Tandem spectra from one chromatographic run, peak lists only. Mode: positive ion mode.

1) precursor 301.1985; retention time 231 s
peaks <- data.frame(mz = c(133.0263, 174.1392, 180.9224, 187.1211, 201.1623, 210.0645, 230.0852, 237.0327, 239.1427, 255.0430, 266.0698, 267.1652, 272.1476, 297.1199, 299.0847, 301.2000),
  intensity = c(9, 9, 7, 9, 10, 8, 10, 7, 10, 11, 8, 10, 12, 6, 10, 100))

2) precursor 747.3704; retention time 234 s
peaks <- data.frame(mz = c(145.0478, 271.0675, 318.1401, 360.6723, 374.6701, 377.1763, 383.6787, 384.1825, 384.6786, 443.2402, 482.2495, 496.2231, 575.7166, 580.2926, 600.2832, 609.3050, 610.3065, 649.3846, 692.3720, 704.3941, 714.3521, 720.3708, 722.3917, 723.3832, 732.3610, 733.3749, 745.3061, 747.3726),
  intensity = c(6, 6, 7, 10, 15, 6, 100, 14, 15, 6, 5, 16, 7, 7, 6, 22, 9, 6, 20, 10, 7, 10, 32, 8, 28, 10, 7, 44))

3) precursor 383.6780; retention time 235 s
peaks <- data.frame(mz = c(190.0688, 210.0810, 216.0685, 227.1278, 231.1244, 254.1431, 259.1263, 264.1065, 270.1198, 275.1075, 288.1598, 306.1537, 313.1442, 321.1353, 344.1368, 349.1091, 353.1671, 354.6875, 360.6709, 368.6716, 369.1769, 369.6791, 369.7044, 374.6724, 375.1729, 376.6812, 381.1703, 383.6794),
  intensity = c(1, 2, 2, 1, 2, 1, 1, 2, 3, 1, 2, 1, 4, 1, 1, 2, 2, 2, 5, 8, 1, 2, 2, 10, 3, 4, 2, 100))

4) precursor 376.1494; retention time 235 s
peaks <- data.frame(mz = c(81.0662, 97.0280, 130.0625, 159.0474, 169.0788, 170.0563, 183.0499, 185.0761, 203.8881, 220.0358, 226.0735, 245.0819, 255.0336, 269.1102, 270.0310, 292.0592, 293.1313, 312.1252, 317.0926, 321.1232, 328.1228, 333.1860, 353.1504, 358.1089, 359.0583, 361.6897, 362.1611, 376.1506),
  intensity = c(3, 4, 45, 4, 5, 8, 4, 4, 3, 3, 4, 4, 3, 3, 3, 4, 4, 4, 4, 6, 4, 4, 4, 5, 4, 4, 4, 100))

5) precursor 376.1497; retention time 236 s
peaks <- data.frame(mz = c(91.0549, 95.0810, 130.0641, 142.0572, 170.0605, 188.0356, 190.9982, 199.0398, 212.0499, 225.0646, 231.2767, 253.0844, 266.0717, 278.1241, 286.0645, 295.9936, 301.8865, 312.1274, 315.1740, 321.1165, 322.1067, 325.1221, 327.1328, 350.1279, 352.6790, 365.1511, 374.1650, 376.1501),
  intensity = c(2, 4, 19, 2, 6, 2, 2, 2, 2, 2, 2, 2, 2, 2, 2, 2, 2, 3, 2, 2, 2, 5, 5, 2, 2, 2, 3, 100))

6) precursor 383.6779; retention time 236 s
peaks <- data.frame(mz = c(130.0641, 155.1396, 167.9939, 170.0518, 187.1102, 204.0128, 207.0581, 223.1975, 231.0274, 231.0759, 235.1069, 243.0446, 247.0543, 275.0889, 285.0949, 304.1333, 318.1157, 330.1053, 335.0515, 348.1190, 359.6646, 361.1752, 369.1731, 369.6728, 371.1687, 374.0977, 374.6776, 383.6769),
  intensity = c(9, 7, 6, 7, 6, 5, 7, 7, 7, 9, 7, 7, 7, 6, 7, 6, 6, 6, 9, 7, 7, 7, 15, 10, 6, 6, 8, 100))

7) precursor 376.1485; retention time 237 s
peaks <- data.frame(mz = c(123.0923, 130.0616, 131.0660, 170.0576, 171.0588, 232.0807, 260.1325, 268.0930, 269.1085, 270.1252, 274.0668, 287.0428, 289.0196, 307.0291, 312.1258, 325.0729, 326.9618, 348.1521, 362.1606, 363.1507, 367.0960, 367.2138, 371.1819, 376.1506),
  intensity = c(5, 28, 4, 10, 4, 14, 3, 7, 6, 5, 3, 3, 3, 3, 5, 6, 3, 4, 4, 4, 3, 7, 5, 100))

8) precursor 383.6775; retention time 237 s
peaks <- data.frame(mz = c(130.0638, 163.1521, 164.0465, 185.1202, 187.0937, 188.0149, 226.1027, 234.9885, 237.0192, 241.0569, 253.1304, 267.0602, 281.0710, 283.0497, 284.1226, 306.1404, 309.1425, 325.0638, 338.0959, 344.0567, 354.1428, 356.0743, 365.1634, 365.2244, 367.2425, 374.6742, 375.1683, 383.6778),
  intensity = c(19, 11, 12, 10, 10, 14, 16, 9, 8, 12, 8, 9, 12, 7, 9, 8, 20, 10, 8, 10, 11, 9, 21, 7, 7, 13, 18, 100))

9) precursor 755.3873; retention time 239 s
peaks <- data.frame(mz = c(99.0414, 115.0378, 119.0773, 137.0931, 145.0983, 165.0884, 166.0951, 175.1151, 191.0652, 269.1674, 287.0900, 317.0764, 337.2445, 345.0646, 346.0666, 347.0453, 347.0694, 350.0786, 389.1581, 443.1390, 451.1807, 471.3026, 487.9537, 489.3236, 508.3476, 737.3675, 752.3951, 753.8774),
  intensity = c(10, 7, 6, 14, 13, 100, 24, 6, 9, 8, 7, 6, 19, 14, 30, 8, 7, 8, 8, 20, 7, 7, 7, 39, 12, 9, 9, 7))

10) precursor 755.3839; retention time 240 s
peaks <- data.frame(mz = c(107.0456, 129.0485, 133.0954, 165.0885, 182.0170, 203.1103, 213.1107, 231.0445, 236.1360, 249.0723, 269.1694, 295.0940, 345.0672, 346.0648, 347.0717, 348.0833, 359.0857, 365.1566, 443.1333, 444.1436, 444.6528, 489.3255, 507.3330, 554.1400, 605.6868, 606.3145, 751.3754, 753.7848),
  intensity = c(10, 11, 15, 100, 11, 12, 13, 18, 11, 13, 20, 12, 30, 49, 24, 14, 12, 10, 50, 51, 10, 44, 15, 12, 12, 10, 12, 11))

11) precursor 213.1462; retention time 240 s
peaks <- data.frame(mz = c(102.9652, 135.1131, 135.1323, 143.9973, 177.1233, 213.1458),
  intensity = c(21, 48, 12, 19, 17, 100))

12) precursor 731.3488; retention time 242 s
peaks <- data.frame(mz = c(81.0661, 125.0639, 155.1076, 158.9972, 177.1459, 237.1720, 275.1945, 341.0906, 349.2509, 371.1457, 371.1935, 377.1676, 403.9757, 413.2117, 437.1826, 448.3209, 454.2706, 474.2302, 569.2770, 587.3292, 593.1681, 603.2880, 714.2482, 728.3983, 728.8512, 729.3278, 729.3955, 731.3483),
  intensity = c(11, 10, 10, 9, 12, 15, 9, 11, 18, 11, 14, 13, 18, 10, 11, 11, 10, 15, 10, 18, 11, 12, 12, 20, 14, 24, 10, 100))

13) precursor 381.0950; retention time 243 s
peaks <- data.frame(mz = c(81.0298, 97.0201, 116.0710, 122.0921, 162.9716, 173.1272, 201.1582, 210.1166, 225.0952, 227.1267, 253.9766, 263.0005, 291.1948, 321.0747, 343.0901, 345.1063, 366.0702, 381.0974),
  intensity = c(6, 5, 5, 5, 5, 5, 6, 8, 6, 4, 5, 4, 4, 7, 8, 6, 22, 100))

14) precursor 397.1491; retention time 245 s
peaks <- data.frame(mz = c(95.0854, 102.0475, 103.0743, 110.1012, 133.0620, 135.0770, 148.0752, 160.0850, 172.0900, 173.0304, 177.1192, 189.0432, 210.1393, 211.0745, 235.1648, 245.0829, 277.1648, 296.0470, 323.1135, 325.0779, 325.1260, 326.1229, 327.1139, 342.0214, 375.1626, 381.3050, 395.2590, 397.1474),
  intensity = c(6, 7, 9, 5, 5, 6, 4, 8, 6, 8, 4, 5, 3, 7, 5, 8, 4, 4, 5, 8, 16, 6, 4, 4, 6, 5, 4, 100))

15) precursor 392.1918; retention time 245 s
peaks <- data.frame(mz = c(99.0412, 100.0385, 100.9870, 103.0345, 113.0884, 127.0371, 139.1428, 165.1300, 171.0655, 218.9968, 239.0663, 244.9030, 269.0505, 277.0001, 289.1173, 321.1064, 332.0981, 347.0959, 351.0794, 358.1352, 375.1579),
  intensity = c(100, 15, 9, 8, 19, 5, 9, 13, 30, 11, 8, 8, 11, 6, 5, 13, 8, 12, 18, 7, 9))

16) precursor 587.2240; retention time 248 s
peaks <- data.frame(mz = c(117.0677, 118.0698, 131.0883, 135.0317, 157.1075, 159.1147, 160.1127, 169.0992, 171.1150, 177.1288, 188.1245, 192.0763, 201.1049, 201.1347, 252.0419, 255.2040, 318.2085, 339.1688, 343.2524, 370.1584, 371.1462, 377.1673, 389.1631, 390.1527, 462.7083, 470.1659, 491.1592, 587.2206),
  intensity = c(67, 13, 13, 14, 15, 100, 11, 13, 14, 25, 11, 12, 12, 14, 12, 13, 17, 18, 15, 12, 15, 13, 48, 12, 13, 12, 14, 13))

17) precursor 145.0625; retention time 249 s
peaks <- data.frame(mz = c(84.9556, 86.0575, 98.0929, 109.0985, 117.0240, 117.0690, 121.9628, 122.0173, 145.0628),
  intensity = c(11, 13, 7, 6, 10, 7, 11, 15, 100))

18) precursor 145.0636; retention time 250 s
peaks <- data.frame(mz = c(103.0507, 104.0524, 117.0666, 122.0134, 127.0507, 131.9592, 145.0632),
  intensity = c(5, 8, 14, 9, 9, 9, 100))

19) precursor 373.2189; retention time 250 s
peaks <- data.frame(mz = c(91.0330, 130.9944, 131.0488, 145.0473, 150.9642, 173.0092, 173.0669, 199.1301, 219.0235, 232.1247, 237.0754, 301.0617, 305.1039, 313.1689, 316.0703, 321.6983, 325.1082, 345.1430, 363.7827, 365.1574, 366.1525, 371.1874, 371.6715, 373.2192),
  intensity = c(6, 8, 8, 6, 7, 5, 6, 6, 9, 10, 6, 6, 6, 5, 8, 5, 5, 8, 5, 7, 10, 7, 6, 100))

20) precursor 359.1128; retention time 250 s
peaks <- data.frame(mz = c(81.0273, 85.0224, 163.0755, 165.0345, 195.1403, 199.0046, 227.0764, 246.9275, 280.0280, 282.0373, 285.0432, 298.0891, 301.0661, 307.1756, 309.0737, 311.0478, 312.0561, 316.0273, 317.0165, 320.9809, 326.0813, 327.0896, 329.0676, 344.0915, 345.0455, 347.1096, 349.1525, 359.1162),
  intensity = c(5, 3, 7, 3, 4, 3, 3, 3, 5, 3, 4, 17, 10, 3, 3, 3, 3, 3, 3, 4, 27, 6, 15, 16, 3, 5, 6, 100))

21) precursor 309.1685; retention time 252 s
peaks <- data.frame(mz = c(81.0661, 113.0589, 115.0642, 117.0888, 119.0819, 125.0614, 147.1125, 155.1075, 173.1165, 192.1320, 197.0562, 207.0833, 225.0505, 235.1267, 259.0193, 275.2139, 291.2692, 307.1030, 309.1674),
  intensity = c(7, 7, 7, 5, 6, 4, 6, 10, 10, 5, 7, 8, 5, 3, 6, 7, 7, 4, 100))

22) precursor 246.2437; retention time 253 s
peaks <- data.frame(mz = c(88.0733, 97.0597, 106.0876, 133.0276, 171.1412, 175.0776, 183.0109, 205.0246, 228.2332, 246.2438),
  intensity = c(7, 6, 7, 5, 6, 4, 7, 14, 7, 100))

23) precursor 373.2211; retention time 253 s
peaks <- data.frame(mz = c(82.0699, 95.0834, 97.0608, 123.1050, 134.9998, 149.0066, 151.0076, 159.1188, 162.0131, 199.0307, 206.1432, 213.1486, 219.0933, 233.0262, 237.0641, 241.0267, 244.1001, 261.0592, 275.2025, 279.0220, 284.0865, 287.1301, 299.1170, 325.1209, 333.1342, 353.3078, 367.1694, 373.2190),
  intensity = c(4, 6, 3, 4, 3, 4, 5, 7, 3, 6, 4, 5, 6, 4, 5, 6, 14, 3, 3, 4, 3, 5, 5, 18, 6, 3, 4, 100))

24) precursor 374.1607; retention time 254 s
peaks <- data.frame(mz = c(84.0403, 125.0797, 130.9948, 145.0969, 151.0121, 151.0401, 156.0320, 165.0557, 167.0431, 180.0750, 181.0607, 191.0373, 191.0742, 209.0870, 211.0588, 215.2304, 244.0952, 252.0948, 294.1379, 313.1903, 318.1234, 325.1299, 330.6535, 333.1340, 334.1295, 361.1338, 365.6547, 374.1632),
  intensity = c(13, 14, 19, 12, 12, 17, 27, 10, 13, 11, 12, 11, 14, 13, 71, 15, 30, 41, 11, 14, 11, 39, 13, 21, 11, 12, 15, 100))

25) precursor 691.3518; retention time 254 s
peaks <- data.frame(mz = c(99.0401, 135.1134, 177.1211, 179.0899, 183.1717, 193.1246, 196.1460, 197.1549, 205.0818, 255.1242, 269.1731, 270.1756, 349.2331, 349.2571, 350.2394, 367.2567, 369.2152, 395.2247, 397.1810, 431.2251, 500.2506, 509.3411, 511.2763, 529.1195, 592.6436, 608.0394, 645.6563, 672.1971),
  intensity = c(20, 16, 15, 10, 13, 11, 11, 11, 14, 14, 100, 36, 18, 20, 18, 14, 12, 12, 12, 15, 12, 11, 27, 13, 16, 12, 11, 12))

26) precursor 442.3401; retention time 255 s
peaks <- data.frame(mz = c(101.0917, 111.0623, 113.0580, 117.0877, 118.0915, 118.1613, 129.0434, 135.0984, 159.1235, 175.0250, 175.1346, 176.1356, 177.1337, 233.1735, 251.1904, 271.8742, 289.0759, 291.2195, 299.1408, 367.2712, 372.1256, 407.1350, 409.2120, 425.3118, 426.3169, 427.3129, 439.2597, 442.3344),
  intensity = c(5, 4, 3, 63, 3, 4, 3, 6, 4, 4, 33, 4, 4, 28, 6, 3, 4, 10, 4, 6, 3, 4, 3, 100, 17, 7, 4, 22))

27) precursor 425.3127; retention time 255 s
peaks <- data.frame(mz = c(79.0512, 85.0227, 100.0796, 115.0700, 117.0867, 137.0569, 138.9653, 144.9771, 145.0485, 175.1347, 192.9976, 194.1382, 217.1573, 218.9932, 224.1640, 233.1767, 245.0830, 251.1926, 267.0049, 284.8723, 319.1133, 332.9827, 353.0778, 354.8864, 410.0622, 410.2828, 423.2300, 425.3148),
  intensity = c(9, 9, 8, 7, 100, 13, 11, 13, 9, 25, 12, 9, 8, 7, 9, 44, 11, 9, 8, 26, 13, 9, 11, 8, 11, 13, 12, 51))

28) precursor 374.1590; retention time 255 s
peaks <- data.frame(mz = c(81.0547, 101.0566, 150.0073, 150.0302, 173.0914, 181.0132, 185.0108, 191.0212, 191.0672, 196.0304, 199.0240, 201.0173, 211.0584, 213.0621, 237.0877, 244.0979, 255.0691, 263.0656, 293.1284, 305.1140, 311.0759, 325.1237, 326.1255, 333.1254, 352.6582, 359.1234, 365.6540, 374.1614),
  intensity = c(20, 11, 19, 39, 15, 15, 12, 17, 25, 18, 28, 12, 100, 13, 12, 20, 13, 13, 13, 14, 11, 15, 13, 16, 14, 22, 13, 17))

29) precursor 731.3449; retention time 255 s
peaks <- data.frame(mz = c(107.0816, 135.1262, 163.0361, 167.1086, 204.0295, 207.0656, 227.1242, 233.0500, 248.1570, 270.1759, 297.0093, 311.1130, 353.0935, 378.0977, 413.1724, 420.1963, 462.6780, 543.1641, 551.1547, 570.2933, 648.1464, 675.2726, 709.4096, 727.4320, 728.3215, 728.4257, 729.3378, 731.3497),
  intensity = c(6, 7, 8, 7, 6, 24, 6, 7, 7, 10, 6, 6, 6, 7, 9, 7, 9, 6, 8, 7, 7, 7, 7, 11, 7, 7, 7, 100))

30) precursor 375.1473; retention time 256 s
peaks <- data.frame(mz = c(85.0607, 124.1173, 150.0253, 156.0345, 180.0753, 186.0621, 189.0073, 191.0664, 193.0360, 196.0370, 211.0656, 212.1041, 237.0873, 244.0944, 269.1090, 270.1275, 277.0439, 292.1251, 293.1335, 297.1129, 311.1149, 318.1085, 325.1283, 333.1181, 355.2062, 365.1597, 373.2263, 375.1476),
  intensity = c(9, 8, 9, 12, 13, 13, 8, 49, 8, 22, 60, 12, 9, 10, 10, 11, 8, 9, 9, 11, 10, 8, 16, 21, 11, 9, 49, 100))

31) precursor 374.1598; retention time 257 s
peaks <- data.frame(mz = c(97.0240, 98.9714, 122.0197, 130.9991, 144.0601, 146.0031, 149.0070, 149.0311, 156.0291, 191.0194, 201.0790, 211.0564, 222.0897, 227.0190, 244.1039, 252.0941, 279.1030, 285.1086, 287.1298, 293.1341, 293.1641, 317.1595, 318.1183, 325.1219, 326.1307, 333.1224, 372.2422, 374.1627),
  intensity = c(10, 11, 9, 9, 9, 9, 8, 8, 20, 9, 8, 15, 13, 8, 16, 38, 10, 8, 14, 27, 14, 8, 13, 100, 14, 29, 12, 23))

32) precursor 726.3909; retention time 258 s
peaks <- data.frame(mz = c(81.0648, 105.0285, 121.0981, 123.1153, 131.0861, 135.0819, 135.1026, 149.1293, 151.1095, 153.1259, 161.1104, 163.0607, 167.0795, 188.1651, 221.0887, 229.1392, 235.1646, 239.0856, 255.1588, 269.1765, 270.1721, 293.1981, 301.2089, 303.1640, 349.2397, 367.2491, 420.1316, 656.4042),
  intensity = c(8, 8, 10, 11, 12, 8, 8, 8, 9, 10, 8, 8, 10, 10, 14, 9, 8, 9, 26, 100, 8, 12, 8, 8, 40, 13, 9, 10))

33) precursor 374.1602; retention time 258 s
peaks <- data.frame(mz = c(83.0748, 147.1142, 183.0413, 185.0120, 191.0748, 191.1353, 211.0447, 212.1022, 214.0908, 237.0571, 237.0874, 243.0900, 244.0941, 245.0711, 275.2315, 287.1164, 293.1316, 297.1081, 318.1153, 322.1228, 325.1263, 326.1242, 331.1718, 332.9348, 333.1223, 360.1600, 372.1412, 374.1651),
  intensity = c(10, 10, 14, 11, 11, 10, 11, 16, 12, 11, 10, 11, 44, 11, 11, 19, 63, 13, 22, 14, 100, 26, 15, 18, 20, 17, 19, 73))

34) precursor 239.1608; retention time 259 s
peaks <- data.frame(mz = c(98.0564, 134.0048, 149.0928, 159.1091, 192.0930, 195.1231, 202.1021, 205.0329, 234.0691, 239.1626),
  intensity = c(7, 8, 8, 5, 10, 11, 8, 7, 5, 100))

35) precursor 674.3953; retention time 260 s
peaks <- data.frame(mz = c(97.0193, 117.0716, 118.0619, 120.0884, 133.0806, 182.1057, 187.1258, 240.1443, 282.8541, 339.2637, 391.3238, 409.3159, 410.3208, 413.2196, 431.2997, 435.1981, 451.2165, 504.1857, 541.1654, 543.7491, 612.8677, 635.3609, 636.3643, 641.3996, 661.3222, 662.3265, 671.5953, 674.3971),
  intensity = c(20, 28, 22, 20, 51, 20, 24, 24, 29, 21, 22, 100, 28, 20, 20, 26, 24, 20, 20, 20, 24, 88, 23, 22, 26, 28, 25, 32))

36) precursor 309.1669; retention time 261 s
peaks <- data.frame(mz = c(125.1285, 145.0471, 149.0919, 159.0070, 192.1065, 243.0125, 307.1973, 307.2618, 309.1662),
  intensity = c(5, 14, 9, 10, 8, 9, 8, 7, 100))

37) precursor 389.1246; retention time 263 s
peaks <- data.frame(mz = c(102.0907, 133.0208, 147.0402, 171.0205, 191.0688, 197.0090, 202.9733, 232.0555, 233.9810, 260.0839, 297.0368, 298.0494, 316.0252, 316.0681, 331.0763, 341.0650, 343.0410, 355.1066, 357.0726, 358.9910, 359.0783, 359.1643, 360.0834, 361.0833, 373.0949, 374.0973, 375.1032, 389.1253),
  intensity = c(4, 4, 3, 3, 5, 6, 4, 3, 3, 6, 3, 3, 3, 5, 7, 5, 4, 3, 3, 6, 66, 5, 24, 5, 3, 6, 4, 100))

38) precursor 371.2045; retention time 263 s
peaks <- data.frame(mz = c(102.9694, 170.9939, 178.0645, 185.0416, 203.0178, 212.0512, 233.0103, 237.0803, 237.1472, 246.1463, 262.0216, 269.0900, 273.0850, 279.0675, 279.0934, 286.0938, 299.0542, 302.0397, 314.0755, 317.0639, 318.1320, 323.1617, 333.1311, 345.1719, 353.2001, 355.0815, 360.0903, 371.2072),
  intensity = c(10, 8, 7, 8, 14, 13, 13, 7, 23, 10, 8, 11, 9, 11, 7, 9, 10, 11, 11, 12, 13, 10, 16, 11, 10, 10, 14, 100))

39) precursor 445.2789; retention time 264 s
peaks <- data.frame(mz = c(97.0265, 101.0868, 116.0826, 133.1039, 134.0471, 145.0801, 156.9537, 162.1204, 186.0235, 197.1272, 209.0309, 221.1060, 241.1228, 285.0926, 292.9301, 308.0865, 313.1336, 323.1801, 323.6603, 340.1738, 379.0824, 390.1994, 390.6711, 407.2496, 426.3046, 441.6594, 443.2642, 445.2795),
  intensity = c(1, 2, 2, 2, 2, 2, 2, 1, 2, 2, 1, 3, 1, 2, 2, 2, 2, 2, 2, 2, 2, 1, 3, 2, 1, 2, 3, 100))

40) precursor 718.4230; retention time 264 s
peaks <- data.frame(mz = c(89.0572, 97.0941, 105.0307, 109.0984, 111.0419, 127.0365, 133.0800, 145.0442, 177.1093, 207.0659, 271.2083, 283.1814, 430.2238, 435.2899, 435.3341, 436.3383, 437.6856, 453.3415, 454.3538, 455.3513, 477.1859, 503.3325, 555.2471, 559.9915, 637.3885, 679.3917, 692.3282, 718.4316),
  intensity = c(32, 19, 13, 17, 13, 12, 39, 11, 14, 24, 11, 23, 12, 14, 95, 23, 14, 100, 19, 15, 14, 11, 13, 12, 44, 58, 12, 69))

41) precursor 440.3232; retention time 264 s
peaks <- data.frame(mz = c(113.0133, 115.0723, 117.0895, 118.0918, 132.0712, 145.0426, 169.0863, 173.1217, 175.1279, 176.1355, 190.0619, 231.1575, 231.1810, 232.1536, 249.1697, 255.1791, 260.0462, 289.2018, 291.2180, 310.0511, 331.8830, 347.2366, 382.0662, 397.0937, 397.1318, 399.1037, 405.2830, 425.3139),
  intensity = c(13, 29, 100, 9, 9, 9, 11, 21, 31, 17, 11, 29, 11, 9, 9, 10, 11, 16, 9, 11, 11, 11, 11, 38, 10, 11, 23, 31))

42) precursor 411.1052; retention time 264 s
peaks <- data.frame(mz = c(85.0242, 105.0351, 143.0768, 159.1117, 164.0779, 175.1139, 177.0640, 185.1122, 201.1583, 225.0578, 229.0985, 235.0546, 283.1549, 303.0858, 323.0462, 331.2019, 339.1509, 355.0623, 366.1180, 381.0615, 382.0630, 385.9629, 396.0847, 409.1209, 411.1086),
  intensity = c(8, 12, 20, 13, 9, 11, 12, 9, 6, 12, 16, 14, 10, 7, 10, 9, 7, 9, 17, 31, 8, 11, 19, 11, 100))

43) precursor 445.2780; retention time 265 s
peaks <- data.frame(mz = c(100.0716, 117.0888, 123.1112, 124.9891, 149.0135, 149.0318, 177.0276, 227.0587, 234.1689, 239.9015, 256.1184, 270.9463, 291.1483, 294.9288, 297.0420, 315.1763, 326.3104, 349.1750, 351.1316, 354.1624, 369.2319, 380.2608, 384.1192, 408.1590, 426.3209, 443.2935, 445.2781),
  intensity = c(1, 2, 2, 2, 2, 2, 2, 2, 2, 2, 2, 1, 1, 1, 2, 1, 1, 3, 5, 2, 3, 2, 2, 3, 2, 2, 100))

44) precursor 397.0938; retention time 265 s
peaks <- data.frame(mz = c(81.0249, 136.0839, 144.0701, 149.0090, 176.0421, 177.0516, 203.0879, 261.0038, 268.1627, 293.9055, 297.2125, 326.1176, 346.0679, 355.1178, 360.0091, 377.2963, 380.2771, 382.0715, 388.1254, 397.0917),
  intensity = c(12, 12, 19, 15, 13, 10, 20, 9, 16, 7, 7, 12, 7, 8, 13, 8, 12, 5, 14, 100))

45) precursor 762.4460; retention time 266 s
peaks <- data.frame(mz = c(85.0228, 97.0978, 124.0309, 133.0901, 137.1291, 165.0895, 177.1093, 201.0765, 251.1291, 265.1625, 332.0728, 380.2327, 479.3596, 480.3573, 497.3683, 498.3755, 502.3398, 508.2677, 512.2355, 533.1343, 547.3585, 597.1967, 648.2645, 681.4056, 723.4160, 724.4144, 760.3060, 762.4483),
  intensity = c(7, 16, 6, 6, 6, 6, 12, 6, 6, 7, 7, 7, 41, 23, 77, 45, 9, 7, 6, 7, 10, 6, 6, 13, 31, 11, 6, 100))

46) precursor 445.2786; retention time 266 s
peaks <- data.frame(mz = c(115.0694, 140.0632, 149.0174, 171.0713, 175.1296, 185.9924, 195.1066, 203.0260, 232.1042, 249.0200, 267.0971, 312.0650, 314.1273, 321.2496, 324.1847, 326.9799, 345.6699, 351.1015, 371.0540, 372.1087, 379.2132, 383.1864, 389.2522, 405.1566, 417.7880, 425.3053, 436.6815, 445.2795),
  intensity = c(6, 5, 5, 7, 5, 4, 6, 4, 6, 5, 5, 8, 6, 4, 11, 8, 6, 8, 5, 4, 5, 6, 5, 8, 4, 6, 6, 100))

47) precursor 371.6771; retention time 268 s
peaks <- data.frame(mz = c(153.0187, 187.0827, 227.0672, 270.1269, 271.0546, 285.1209, 287.1411, 296.6885, 299.0609, 299.1440, 314.0770, 315.0875, 327.6540, 328.0548, 328.1530, 329.0843, 336.1830, 340.6592, 343.0815, 344.0848, 349.6621, 350.1659, 354.1582, 357.1006, 358.1038, 360.1142, 362.6690, 371.6777),
  intensity = c(4, 3, 3, 5, 3, 3, 5, 2, 4, 5, 3, 5, 12, 3, 5, 3, 3, 6, 36, 6, 4, 7, 2, 6, 6, 2, 5, 100))

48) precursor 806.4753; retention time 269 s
peaks <- data.frame(mz = c(85.0527, 89.0568, 133.0839, 175.0950, 177.1113, 197.1913, 221.1373, 264.7643, 275.0802, 327.2015, 371.6773, 387.1303, 503.0848, 523.3848, 524.3877, 541.3953, 542.3951, 545.3657, 561.3602, 707.4250, 725.3773, 725.4282, 725.4775, 726.4439, 742.3236, 767.4448, 768.4378, 806.4741),
  intensity = c(7, 19, 23, 6, 21, 10, 12, 6, 6, 6, 6, 6, 6, 48, 13, 49, 19, 6, 6, 9, 8, 14, 7, 8, 6, 26, 10, 100))

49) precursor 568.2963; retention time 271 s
peaks <- data.frame(mz = c(99.0425, 100.0443, 158.0767, 201.0766, 205.0945, 225.1651, 249.0626, 257.0757, 289.1723, 303.1445, 303.2518, 341.9775, 347.1687, 348.1737, 358.0730, 369.2623, 375.1082, 392.1324, 395.1103, 398.9823, 434.0748, 492.1920, 538.7019, 551.2723, 556.7577, 563.3393, 566.7590, 568.2983),
  intensity = c(100, 20, 9, 7, 6, 5, 7, 6, 7, 14, 6, 7, 10, 7, 9, 8, 8, 5, 12, 5, 6, 5, 8, 11, 7, 5, 5, 81))

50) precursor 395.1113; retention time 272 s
peaks <- data.frame(mz = c(87.0727, 117.0856, 149.1333, 175.0348, 175.1302, 207.9778, 223.0894, 224.0756, 243.0826, 245.1977, 277.0737, 315.1159, 326.0997, 337.0424, 349.1296, 352.9200, 363.0582, 365.0437, 365.0703, 372.0711, 380.0833, 381.1846, 381.2926, 385.1625, 393.2152, 395.1138),
  intensity = c(8, 20, 7, 7, 7, 7, 9, 9, 9, 6, 5, 9, 4, 8, 7, 5, 6, 4, 6, 5, 5, 7, 16, 9, 20, 100))

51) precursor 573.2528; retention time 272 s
peaks <- data.frame(mz = c(87.0401, 95.0826, 100.0472, 123.0471, 125.0571, 135.1079, 154.0770, 177.1064, 191.0266, 229.1591, 230.0756, 245.1243, 343.1417, 348.1807, 365.0403, 375.1795, 395.1361, 400.1217, 439.8271, 455.0777, 526.5016, 559.3824, 570.3026, 571.0132, 571.0652, 571.1028, 571.3147, 573.2491),
  intensity = c(3, 3, 4, 5, 4, 3, 4, 4, 4, 3, 3, 3, 6, 3, 3, 3, 3, 4, 3, 4, 5, 4, 7, 5, 3, 3, 4, 100))

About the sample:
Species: Citrus sinensis
Mass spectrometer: maXis 4G
Material: leaf
Extract: ethanol (100%)
Data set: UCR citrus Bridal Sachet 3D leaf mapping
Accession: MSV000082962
